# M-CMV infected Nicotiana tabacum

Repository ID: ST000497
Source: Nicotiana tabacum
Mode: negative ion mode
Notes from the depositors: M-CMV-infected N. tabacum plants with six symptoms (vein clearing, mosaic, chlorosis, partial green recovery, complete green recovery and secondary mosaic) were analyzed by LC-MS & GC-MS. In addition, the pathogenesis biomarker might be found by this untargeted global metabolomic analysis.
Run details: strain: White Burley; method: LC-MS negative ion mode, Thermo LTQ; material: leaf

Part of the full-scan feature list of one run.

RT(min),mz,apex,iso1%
5.88,263.3,8.8e2,-
5.88,197.3,7.8e2,-
5.89,219.3,2.8e3,-
5.89,681.7,2.6e3,-
5.89,926.0,2.3e3,-
5.89,538.6,1.5e3,-
5.89,547.7,1.3e3,-
5.89,593.4,1.0e3,-
5.89,625.7,1.0e3,-
5.89,883.0,9.8e2,-
5.89,657.9,8.6e2,-
5.89,835.7,3.0e3,-
5.89,425.5,2.9e3,-
5.89,944.0,2.7e3,-
5.89,381.5,2.6e3,-
5.89,352.6,1.8e3,-
5.89,648.8,1.6e3,-
5.89,904.8,1.4e3,-
5.89,564.8,1.1e3,-
5.89,636.3,8.9e2,-
5.90,429.5,2.7e3,-
5.90,85.0,1.5e3,-
5.91,663.7,2.3e3,-
5.91,767.5,1.6e3,-
5.91,392.6,1.5e3,-
5.91,439.6,1.5e3,-
5.91,316.4,7.8e2,-
5.92,969.5,4.6e3,-
5.92,411.5,2.7e3,40
5.92,953.8,1.7e3,-
5.92,889.5,1.7e3,-
5.92,521.6,1.0e3,-
5.92,437.5,3.8e3,-
5.92,555.9,2.9e3,-
5.92,570.2,2.9e3,-
5.92,126.2,1.4e3,-
5.92,120.1,1.1e3,-
5.92,233.3,1.0e3,-
5.92,946.9,7.7e2,-
5.93,858.8,3.4e3,-
5.93,398.9,3.1e3,-
5.93,795.7,2.8e3,-
5.93,477.6,2.6e3,-
5.93,148.2,2.5e3,-
5.93,710.1,2.0e3,-
5.93,90.1,2.0e3,-
5.93,919.6,2.0e3,-
5.93,957.0,1.7e3,-
5.93,114.2,1.6e3,-
5.93,597.4,1.5e3,-
5.93,849.6,1.4e3,-
5.93,349.4,1.3e3,-
5.93,200.2,1.3e3,-
5.93,609.6,1.3e3,62
5.93,539.7,1.1e3,-
5.93,496.6,1.1e3,-
5.93,503.4,9.8e2,-
5.94,746.8,4.2e3,-
5.94,970.6,3.1e3,74
5.94,144.3,2.4e3,-
5.94,506.7,1.5e3,-
5.94,928.9,1.5e3,-
5.94,820.8,1.4e3,-
5.94,669.6,1.3e3,-
5.94,580.6,1.2e3,-
5.94,855.9,1.1e3,-
5.95,494.6,4.2e3,-
5.95,968.7,2.7e3,-
5.95,967.3,2.3e3,-
5.95,536.7,2.2e3,-
5.95,594.8,2.1e3,-
5.95,438.5,1.7e3,-
5.95,188.1,1.6e3,-
5.95,772.9,1.6e3,-
5.95,925.4,1.6e3,-
5.95,205.2,1.5e3,-
5.95,301.3,1.1e3,-
5.95,866.9,6.4e2,-
5.95,243.1,2.1e3,-
5.95,764.6,1.8e3,-
5.95,944.6,1.7e3,-
5.95,299.4,1.5e3,-
5.95,726.8,1.2e3,-
5.96,527.6,2.7e3,49
5.96,879.3,1.9e3,-
5.96,613.4,1.8e3,-
5.96,769.4,1.3e3,-
5.96,361.5,1.2e3,-
5.96,352.6,1.1e3,-
5.96,529.5,1.0e3,-
5.96,727.7,1.0e3,-
5.96,706.6,8.0e2,-
5.96,235.2,7.9e2,-
5.97,491.5,2.2e3,-
5.97,802.8,2.2e3,-
5.97,933.7,1.6e3,92
5.97,677.2,1.4e3,-
5.97,214.3,1.3e3,-
5.98,918.5,4.1e3,-
5.98,831.1,3.8e3,-
5.98,886.2,2.6e3,-
5.98,581.6,2.3e3,-
5.98,888.3,2.0e3,-
5.98,730.7,1.7e3,-
5.98,877.6,1.7e3,-
5.98,88.1,1.7e3,-
5.98,98.1,1.4e3,-
5.98,193.2,9.7e2,-
5.98,807.6,4.5e3,-
5.98,562.7,3.4e3,-
5.98,967.6,2.4e3,-
5.98,733.7,2.4e3,-
5.98,829.2,8.1e2,-
5.98,973.6,8.0e2,-
5.98,892.6,7.8e2,-
5.98,368.6,7.1e2,-
5.99,788.9,4.3e3,-
5.99,406.5,3.7e3,-
5.99,575.5,2.6e3,-
5.99,803.8,2.3e3,-
5.99,106.2,2.2e3,-
5.99,563.8,2.1e3,-
5.99,787.5,1.9e3,-
5.99,734.6,1.8e3,-
5.99,650.7,1.2e3,-
5.99,715.7,1.2e3,-
5.99,771.6,1.1e3,-
5.99,897.5,1.1e3,-
5.99,988.7,1.0e3,-
5.99,899.5,1.0e3,-
5.99,705.7,1.0e3,-
6.00,501.5,4.5e3,38
6.00,943.7,2.5e3,-
6.00,399.2,2.4e3,-
6.00,395.4,2.3e3,-
6.00,478.9,1.4e3,-
6.00,714.9,1.2e3,-
6.00,679.8,1.1e3,-
6.00,985.7,1.0e3,-
6.00,453.6,9.5e2,-
6.00,810.3,7.7e2,-
6.01,138.1,4.7e3,-
6.01,513.3,3.1e3,-
6.01,951.6,2.0e3,-
6.01,848.6,1.4e3,-
6.01,553.4,1.3e3,-
6.01,390.4,1.1e3,-
6.01,966.5,8.9e2,-
6.01,691.4,8.9e2,-
6.01,955.5,4.9e3,-
6.01,423.5,4.3e3,-
6.01,806.7,2.3e3,-
6.01,315.1,1.5e3,-
6.01,507.5,1.4e3,-
6.01,656.7,1.1e3,-
6.01,677.7,1.1e3,-
6.01,688.9,1.0e3,-
6.02,884.6,1.7e3,-
6.02,371.4,1.4e3,-
6.02,521.7,1.3e3,-
6.02,974.5,9.2e2,-
6.02,539.7,7.0e2,-
6.03,702.9,3.4e3,-
6.03,699.0,2.0e3,-
6.03,861.2,1.6e3,-
6.03,842.6,1.0e3,-
6.03,547.6,9.3e2,-
6.03,197.2,9.2e2,-
6.03,987.6,8.4e2,-
6.04,906.7,3.6e3,-
6.04,824.7,2.5e3,70
6.04,888.5,1.6e3,-
6.04,634.8,1.2e3,-
6.04,350.7,4.1e3,-
6.04,763.7,3.8e3,-
6.04,389.1,3.0e3,-
6.04,610.0,1.6e3,47
6.04,678.1,1.5e3,-
6.04,707.6,1.3e3,-
6.04,804.5,1.0e3,-
6.04,483.6,9.2e2,-
6.04,984.7,8.8e2,-
6.04,237.2,7.7e2,-
6.05,400.0,4.5e3,-
6.05,915.6,3.4e3,-
6.05,885.1,3.0e3,-
6.05,953.5,2.5e3,-
6.05,711.7,2.1e3,-
6.05,635.2,1.9e3,-
6.05,651.6,1.7e3,-
6.05,413.4,1.2e3,-
6.05,571.6,1.0e3,-
6.05,903.8,1.0e3,-
6.05,567.6,7.8e2,-
6.06,619.8,4.2e3,-
6.06,766.7,3.9e3,26
6.06,916.8,3.3e3,-
6.06,773.1,3.0e3,-
6.06,929.3,3.0e3,-
6.06,394.6,2.3e3,-
